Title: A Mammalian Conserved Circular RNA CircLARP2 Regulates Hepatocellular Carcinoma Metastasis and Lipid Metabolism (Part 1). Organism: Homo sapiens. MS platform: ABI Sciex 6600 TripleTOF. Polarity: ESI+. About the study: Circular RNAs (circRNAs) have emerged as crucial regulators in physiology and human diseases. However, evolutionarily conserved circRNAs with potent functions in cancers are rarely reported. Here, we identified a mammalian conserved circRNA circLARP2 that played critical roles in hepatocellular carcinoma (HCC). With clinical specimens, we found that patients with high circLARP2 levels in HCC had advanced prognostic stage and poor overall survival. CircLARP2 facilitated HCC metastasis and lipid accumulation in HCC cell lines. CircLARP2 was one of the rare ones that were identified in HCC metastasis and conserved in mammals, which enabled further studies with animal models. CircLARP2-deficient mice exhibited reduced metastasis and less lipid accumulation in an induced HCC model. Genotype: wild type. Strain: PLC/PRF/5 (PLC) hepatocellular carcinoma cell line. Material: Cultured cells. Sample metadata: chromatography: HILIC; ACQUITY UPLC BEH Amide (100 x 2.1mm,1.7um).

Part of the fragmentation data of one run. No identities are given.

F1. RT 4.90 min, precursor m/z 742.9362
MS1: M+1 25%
mzs = np.array([176.874,193.998,196.002,234.917,236.920,291.977,293.971,349.030,351.033,389.947,391.950,447.015,449.008,546.979])
intensities = np.array([8,58,24,8,8,60,44,95,51,78,70,74,100,19])

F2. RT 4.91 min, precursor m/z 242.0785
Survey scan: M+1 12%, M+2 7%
mzs = np.array([86.900])
intensities = np.array([100])

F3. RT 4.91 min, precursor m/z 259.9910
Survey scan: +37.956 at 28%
mzs = np.array([40.962])
intensities = np.array([100])

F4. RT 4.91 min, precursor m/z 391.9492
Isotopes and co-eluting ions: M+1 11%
mzs = np.array([40.962,136.934,138.938,193.998,195.996])
intensities = np.array([13,8,9,95,100])

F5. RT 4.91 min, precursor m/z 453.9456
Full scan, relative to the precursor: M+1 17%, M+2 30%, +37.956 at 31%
mzs = np.array([257.993,295.945])
intensities = np.array([96,100])

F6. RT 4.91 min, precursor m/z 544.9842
mzs = np.array([194.000,291.977,349.030])
intensities = np.array([100,10,12])

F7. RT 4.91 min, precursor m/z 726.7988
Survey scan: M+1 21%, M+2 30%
mzs = np.array([136.936,176.884,234.924,236.918,332.889,334.887,372.818,430.842,430.868,432.865,530.848])
intensities = np.array([9,6,34,35,91,100,8,8,15,22,13])

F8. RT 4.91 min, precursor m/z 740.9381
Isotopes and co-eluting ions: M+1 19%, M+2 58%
mzs = np.array([194.000,234.915,291.975,332.891,349.030,389.952,447.001,487.931,544.970])
intensities = np.array([57,9,70,10,65,75,100,9,10])

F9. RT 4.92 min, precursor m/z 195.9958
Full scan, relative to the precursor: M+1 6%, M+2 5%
mzs = np.array([40.962])
intensities = np.array([100])

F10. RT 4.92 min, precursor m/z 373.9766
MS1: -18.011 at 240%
mzs = np.array([136.939,176.869,176.884,178.026,194.000,295.952])
intensities = np.array([11,4,4,19,100,4])

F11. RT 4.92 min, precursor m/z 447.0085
mzs = np.array([193.998])
intensities = np.array([100])

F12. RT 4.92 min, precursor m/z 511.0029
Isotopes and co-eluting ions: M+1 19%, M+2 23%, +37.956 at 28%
mzs = np.array([194.000,257.993,295.952])
intensities = np.array([28,100,41])

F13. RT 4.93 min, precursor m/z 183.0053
mzs = np.array([66.044,77.038,78.043,84.911,91.055,92.058,95.048,95.069,96.051,119.047,120.051,124.048,137.080,148.055])
intensities = np.array([5,7,15,17,34,100,12,5,28,9,38,40,22,9])

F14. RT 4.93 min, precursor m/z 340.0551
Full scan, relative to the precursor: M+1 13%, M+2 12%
mzs = np.array([85.033,86.911,100.114,138.064,144.105,173.926,182.995,183.010,242.017,242.081,257.984,257.993,279.965,279.982])
intensities = np.array([100,20,20,20,20,20,60,80,40,80,40,60,100,80])

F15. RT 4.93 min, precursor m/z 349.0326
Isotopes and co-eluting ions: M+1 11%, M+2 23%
mzs = np.array([193.996])
intensities = np.array([100])

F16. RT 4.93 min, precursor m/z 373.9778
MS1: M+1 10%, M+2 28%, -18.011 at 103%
mzs = np.array([136.937,178.020,193.998])
intensities = np.array([8,19,100])

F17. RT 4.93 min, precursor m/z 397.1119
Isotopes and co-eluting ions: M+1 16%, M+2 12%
mzs = np.array([178.027,182.057,183.000,194.000,242.013,242.028,242.076,257.990,279.965,279.984,297.955])
intensities = np.array([18,9,100,36,18,27,36,65,9,18,9])

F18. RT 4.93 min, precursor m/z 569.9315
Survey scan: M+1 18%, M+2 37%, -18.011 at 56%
mzs = np.array([136.941,193.998,218.940,234.909,275.999,291.970,373.969])
intensities = np.array([10,100,5,10,12,10,12])

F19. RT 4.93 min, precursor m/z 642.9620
mzs = np.array([136.937,194.002,234.930,291.977,349.029,389.938,389.972,446.997])
intensities = np.array([6,100,5,50,65,8,6,11])

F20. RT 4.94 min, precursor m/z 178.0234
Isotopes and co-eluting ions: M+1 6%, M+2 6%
mzs = np.array([55.056,72.080])
intensities = np.array([50,100])

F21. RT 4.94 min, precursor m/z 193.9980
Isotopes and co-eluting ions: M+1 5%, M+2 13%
mzs = np.array([74.006,100.013,105.037,112.020])
intensities = np.array([100,100,100,100])

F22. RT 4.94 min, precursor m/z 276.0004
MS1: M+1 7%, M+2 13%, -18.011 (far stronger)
mzs = np.array([94.922,178.026,193.998])
intensities = np.array([15,44,100])

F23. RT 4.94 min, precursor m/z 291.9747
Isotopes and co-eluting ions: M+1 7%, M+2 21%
mzs = np.array([94.925,94.936,136.934,193.996])
intensities = np.array([5,5,9,100])

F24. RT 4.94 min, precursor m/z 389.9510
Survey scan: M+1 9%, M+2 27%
mzs = np.array([136.936,193.996])
intensities = np.array([7,100])

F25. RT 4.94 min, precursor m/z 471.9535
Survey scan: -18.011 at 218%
mzs = np.array([136.942,178.020,193.994])
intensities = np.array([10,7,100])

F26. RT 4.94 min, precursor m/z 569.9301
mzs = np.array([136.939,193.998,218.937,234.917,276.001,291.970,373.980])
intensities = np.array([12,100,4,8,10,12,10])

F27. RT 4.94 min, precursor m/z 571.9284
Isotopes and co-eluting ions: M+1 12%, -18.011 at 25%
mzs = np.array([136.939,138.938,176.874,193.998,195.992,234.913,236.920,275.989,278.003,291.965,291.979,293.971,373.983,375.977])
intensities = np.array([18,6,7,100,56,10,9,9,9,6,9,12,6,9])

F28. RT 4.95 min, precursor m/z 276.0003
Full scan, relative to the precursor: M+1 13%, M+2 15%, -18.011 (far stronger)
mzs = np.array([178.020,193.998])
intensities = np.array([80,100])

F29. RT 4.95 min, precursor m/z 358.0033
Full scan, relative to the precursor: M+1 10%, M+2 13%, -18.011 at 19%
mzs = np.array([40.961,136.939,162.052,178.024,194.002,259.983,295.957,297.938])
intensities = np.array([7,20,5,39,100,7,7,24])

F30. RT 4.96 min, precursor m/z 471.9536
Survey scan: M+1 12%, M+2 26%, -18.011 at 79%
mzs = np.array([136.939,178.026,193.996])
intensities = np.array([10,6,100])

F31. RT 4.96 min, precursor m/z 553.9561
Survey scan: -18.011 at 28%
mzs = np.array([136.939,178.029,194.000,218.938,275.992,291.989,357.999])
intensities = np.array([8,4,100,5,12,4,8])

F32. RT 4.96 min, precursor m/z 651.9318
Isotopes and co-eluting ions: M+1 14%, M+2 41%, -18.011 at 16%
mzs = np.array([136.941,193.998,218.946,226.096,234.913,242.081,275.999,291.972,295.950,316.912,358.005,373.978,389.941,510.009])
intensities = np.array([7,100,9,5,9,5,25,17,5,13,32,66,8,7])

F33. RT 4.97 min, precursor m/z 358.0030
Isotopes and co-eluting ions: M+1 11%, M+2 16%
mzs = np.array([136.939,178.026,194.000])
intensities = np.array([7,43,100])

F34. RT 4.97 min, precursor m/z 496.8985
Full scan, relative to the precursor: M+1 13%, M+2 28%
mzs = np.array([136.939,218.944,234.913])
intensities = np.array([100,17,13])

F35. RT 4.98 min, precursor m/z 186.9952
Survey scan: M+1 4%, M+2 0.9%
mzs = np.array([104.671,104.998])
intensities = np.array([8,100])

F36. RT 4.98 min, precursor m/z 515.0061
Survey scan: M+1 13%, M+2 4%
mzs = np.array([104.992,186.997,268.998])
intensities = np.array([20,84,100])

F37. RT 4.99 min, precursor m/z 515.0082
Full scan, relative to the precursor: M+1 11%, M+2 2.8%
mzs = np.array([104.992,186.995,269.001])
intensities = np.array([19,85,100])

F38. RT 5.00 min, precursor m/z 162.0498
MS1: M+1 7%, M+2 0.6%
mzs = np.array([56.049,84.043])
intensities = np.array([100,100])

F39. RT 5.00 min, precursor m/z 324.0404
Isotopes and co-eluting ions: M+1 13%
mzs = np.array([160.035])
intensities = np.array([100])

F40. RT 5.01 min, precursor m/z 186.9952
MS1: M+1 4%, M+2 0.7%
mzs = np.array([104.992])
intensities = np.array([100])

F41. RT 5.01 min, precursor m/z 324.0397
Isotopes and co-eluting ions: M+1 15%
mzs = np.array([160.035])
intensities = np.array([100])

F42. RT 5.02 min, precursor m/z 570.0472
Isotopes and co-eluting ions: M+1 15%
mzs = np.array([160.035,242.039,324.039])
intensities = np.array([56,8,100])

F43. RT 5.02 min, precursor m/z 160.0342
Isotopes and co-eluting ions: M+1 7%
mzs = np.array([160.035])
intensities = np.array([100])

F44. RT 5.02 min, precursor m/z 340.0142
mzs = np.array([160.035,176.008,176.066])
intensities = np.array([14,100,6])

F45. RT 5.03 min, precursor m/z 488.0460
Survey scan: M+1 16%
mzs = np.array([160.033,242.039,324.036])
intensities = np.array([100,6,8])

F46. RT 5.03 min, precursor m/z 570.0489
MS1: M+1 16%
mzs = np.array([160.033,242.039,324.039])
intensities = np.array([53,8,100])

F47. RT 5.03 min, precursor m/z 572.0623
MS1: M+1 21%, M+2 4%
mzs = np.array([160.031,162.048,244.055,269.003,324.044,325.039,326.056])
intensities = np.array([15,50,10,5,16,4,100])

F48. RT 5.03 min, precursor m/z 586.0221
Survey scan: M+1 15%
mzs = np.array([160.033,176.008,258.011,284.975,324.041,340.016])
intensities = np.array([15,100,8,5,40,78])

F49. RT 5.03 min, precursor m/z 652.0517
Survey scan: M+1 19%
mzs = np.array([160.035,324.041,488.046])
intensities = np.array([13,100,4])

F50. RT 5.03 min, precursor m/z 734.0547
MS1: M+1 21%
mzs = np.array([160.031,324.041,406.043,488.049,570.045])
intensities = np.array([4,100,9,44,17])

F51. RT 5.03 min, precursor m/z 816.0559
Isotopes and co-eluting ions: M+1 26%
mzs = np.array([160.035,324.044,406.049,433.000,488.049,515.019,570.052,652.042])
intensities = np.array([4,94,11,6,97,4,100,10])

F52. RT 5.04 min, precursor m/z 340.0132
mzs = np.array([122.076,144.041,160.036,176.006,176.070])
intensities = np.array([16,4,16,100,8])

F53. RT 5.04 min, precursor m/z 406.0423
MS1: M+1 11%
mzs = np.array([160.033])
intensities = np.array([100])

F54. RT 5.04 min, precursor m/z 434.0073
mzs = np.array([104.991,105.997,160.035,186.997,187.997])
intensities = np.array([100,20,5,47,29])

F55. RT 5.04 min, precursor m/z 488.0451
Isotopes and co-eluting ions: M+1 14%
mzs = np.array([160.033,242.037,324.039])
intensities = np.array([100,5,6])

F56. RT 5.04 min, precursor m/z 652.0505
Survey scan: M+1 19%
mzs = np.array([160.033,324.039])
intensities = np.array([11,100])

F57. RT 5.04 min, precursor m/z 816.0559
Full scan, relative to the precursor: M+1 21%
mzs = np.array([160.033,268.994,324.041,406.049,433.003,488.043,515.016,570.048,652.060])
intensities = np.array([4,5,82,10,6,89,4,100,8])

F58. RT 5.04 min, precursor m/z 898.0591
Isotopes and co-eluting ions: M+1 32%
mzs = np.array([324.039,488.052,570.052,652.049,734.054])
intensities = np.array([10,23,100,11,7])

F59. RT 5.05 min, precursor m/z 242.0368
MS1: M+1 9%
mzs = np.array([160.040])
intensities = np.array([100])

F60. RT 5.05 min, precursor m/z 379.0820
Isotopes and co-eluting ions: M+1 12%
mzs = np.array([160.033])
intensities = np.array([100])

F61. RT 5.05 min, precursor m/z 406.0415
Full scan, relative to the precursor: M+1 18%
mzs = np.array([160.035])
intensities = np.array([100])

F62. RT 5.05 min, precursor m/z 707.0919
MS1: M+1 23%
mzs = np.array([160.038,269.001,297.075,324.044,379.085,433.006,461.082,543.088])
intensities = np.array([6,6,6,17,100,5,5,9])

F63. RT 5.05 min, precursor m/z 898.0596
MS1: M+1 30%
mzs = np.array([324.039,488.046,570.049,652.057,734.058])
intensities = np.array([10,22,100,13,8])

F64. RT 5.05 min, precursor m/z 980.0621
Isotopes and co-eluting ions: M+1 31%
mzs = np.array([324.042,432.997,488.036,515.007,570.049,596.999,652.046,734.058,816.055,898.049])
intensities = np.array([12,5,31,7,100,4,100,66,42,13])

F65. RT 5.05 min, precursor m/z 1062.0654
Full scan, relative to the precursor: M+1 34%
mzs = np.array([488.046,515.003,570.045,652.042,734.051,816.059,898.066,980.045,1062.065])
intensities = np.array([7,5,56,18,100,45,89,12,7])

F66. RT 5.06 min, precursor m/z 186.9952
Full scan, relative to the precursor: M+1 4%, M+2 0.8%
mzs = np.array([104.995])
intensities = np.array([100])

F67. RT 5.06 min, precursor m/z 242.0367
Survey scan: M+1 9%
mzs = np.array([160.035])
intensities = np.array([100])

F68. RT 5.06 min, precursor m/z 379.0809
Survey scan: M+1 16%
mzs = np.array([160.035])
intensities = np.array([100])

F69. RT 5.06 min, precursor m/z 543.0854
mzs = np.array([104.992,160.035,186.997,268.989,297.078,324.034,379.079])
intensities = np.array([9,100,7,11,50,11,62])

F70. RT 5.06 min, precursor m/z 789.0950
mzs = np.array([160.033,186.993,268.998,324.039,379.079,433.006,461.088,488.036,515.000,516.021,543.085,570.049,571.049,625.088])
intensities = np.array([29,24,52,84,100,44,44,42,41,21,89,37,19,71])

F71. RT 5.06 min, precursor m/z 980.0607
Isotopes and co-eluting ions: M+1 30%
mzs = np.array([324.036,488.040,515.010,570.045,597.023,652.064,734.066,816.055,898.066])
intensities = np.array([10,34,8,100,5,84,56,31,14])

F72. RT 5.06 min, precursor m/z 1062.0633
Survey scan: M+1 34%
mzs = np.array([488.046,515.013,570.052,652.053,734.058,816.067,898.062,980.071,1062.051])
intensities = np.array([7,5,49,15,94,33,100,13,5])

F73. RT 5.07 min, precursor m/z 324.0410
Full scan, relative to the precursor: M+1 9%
mzs = np.array([160.038])
intensities = np.array([100])

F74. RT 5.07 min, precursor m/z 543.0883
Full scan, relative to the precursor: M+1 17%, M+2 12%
mzs = np.array([104.995,160.035,186.991,242.041,268.998,297.083,324.037,379.085])
intensities = np.array([28,100,9,7,12,58,13,53])

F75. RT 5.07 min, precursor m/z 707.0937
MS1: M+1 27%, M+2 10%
mzs = np.array([160.037,269.001,297.075,297.092,324.037,325.039,379.082,432.994,461.089,488.052,515.007,543.072,625.095])
intensities = np.array([10,15,5,4,26,4,100,10,7,6,6,12,5])

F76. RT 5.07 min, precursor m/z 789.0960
mzs = np.array([268.998,324.037,379.082,433.000,461.079,488.037,489.049,514.997,516.012,543.092,570.065,571.039,571.059,625.085])
intensities = np.array([22,39,100,18,21,18,8,21,8,67,19,7,11,74])

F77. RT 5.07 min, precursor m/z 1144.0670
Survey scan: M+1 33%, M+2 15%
mzs = np.array([433.012,514.984,515.000,570.042,597.013,652.046,678.987,734.066,761.009,816.059,843.009,898.058,980.063,1062.052])
intensities = np.array([6,4,12,17,6,15,8,24,6,100,8,74,100,28])

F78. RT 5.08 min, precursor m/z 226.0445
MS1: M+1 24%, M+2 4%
mzs = np.array([226.045])
intensities = np.array([100])

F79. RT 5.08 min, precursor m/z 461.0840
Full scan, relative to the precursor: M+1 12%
mzs = np.array([104.991,160.033,186.991,269.001,297.075,379.082])
intensities = np.array([64,100,31,4,29,17])

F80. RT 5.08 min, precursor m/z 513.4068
mzs = np.array([104.991,128.947,128.957,160.031,242.033,266.988,292.941,292.962,297.080,324.034,347.978,348.001,374.943,374.968])
intensities = np.array([38,57,76,100,19,38,57,76,19,38,19,38,19,19])

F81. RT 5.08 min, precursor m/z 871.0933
mzs = np.array([268.996,324.037,379.077,433.009,461.082,488.046,488.071,515.007,543.098,570.055,625.102,679.005,707.104,789.093])
intensities = np.array([54,35,49,57,26,38,17,60,71,38,100,18,29,19])

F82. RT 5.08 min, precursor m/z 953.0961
mzs = np.array([268.998,324.037,379.085,433.009,515.007,543.069,570.042,597.020,625.092,679.012,707.070,707.100,761.009,789.073])
intensities = np.array([10,13,13,17,22,18,27,12,100,10,24,25,11,26])

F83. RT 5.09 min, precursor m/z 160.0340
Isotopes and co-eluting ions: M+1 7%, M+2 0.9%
mzs = np.array([160.031])
intensities = np.array([100])

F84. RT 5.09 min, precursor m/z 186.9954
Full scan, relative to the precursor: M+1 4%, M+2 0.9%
mzs = np.array([104.991])
intensities = np.array([100])

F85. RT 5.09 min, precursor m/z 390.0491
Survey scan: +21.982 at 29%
mzs = np.array([167.028,226.014,226.045,248.020])
intensities = np.array([6,9,100,17])

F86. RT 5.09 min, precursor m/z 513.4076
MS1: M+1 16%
mzs = np.array([104.994,128.954,160.029,187.009,242.035,268.975,269.017,292.958,292.987,324.037,347.980,348.001,456.967])
intensities = np.array([20,60,80,20,20,20,20,100,40,40,40,60,20])

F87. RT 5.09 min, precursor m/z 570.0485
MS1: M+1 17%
mzs = np.array([160.035,242.042,324.042])
intensities = np.array([50,7,100])

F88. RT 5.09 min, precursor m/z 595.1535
mzs = np.array([104.992,160.033,186.993,242.033,268.987,269.008,292.958,292.967,324.039,347.994,348.017,374.951,374.973,456.964])
intensities = np.array([10,85,15,10,10,10,10,15,100,20,10,10,10,25])

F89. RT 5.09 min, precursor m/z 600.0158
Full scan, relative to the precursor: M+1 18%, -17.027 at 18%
mzs = np.array([104.992,186.991,187.996,188.999,189.012,190.003,269.003,269.995,271.010,272.012,292.946,354.015,354.057,436.011])
intensities = np.array([9,20,12,15,6,6,100,58,52,31,6,6,6,12])

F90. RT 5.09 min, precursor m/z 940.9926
mzs = np.array([269.001,284.963,433.009,448.967,515.000,530.971,597.013,612.985,679.005,679.049,694.994,776.959,776.986,858.988])
intensities = np.array([17,18,53,70,78,98,37,100,28,16,50,18,28,14])

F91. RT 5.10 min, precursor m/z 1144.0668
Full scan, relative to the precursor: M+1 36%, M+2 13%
mzs = np.array([515.013,570.039,570.079,652.060,679.012,734.040,761.021,816.067,843.013,843.050,898.054,925.015,980.063,1062.088])
intensities = np.array([22,19,12,22,11,26,11,83,11,11,90,12,100,44])
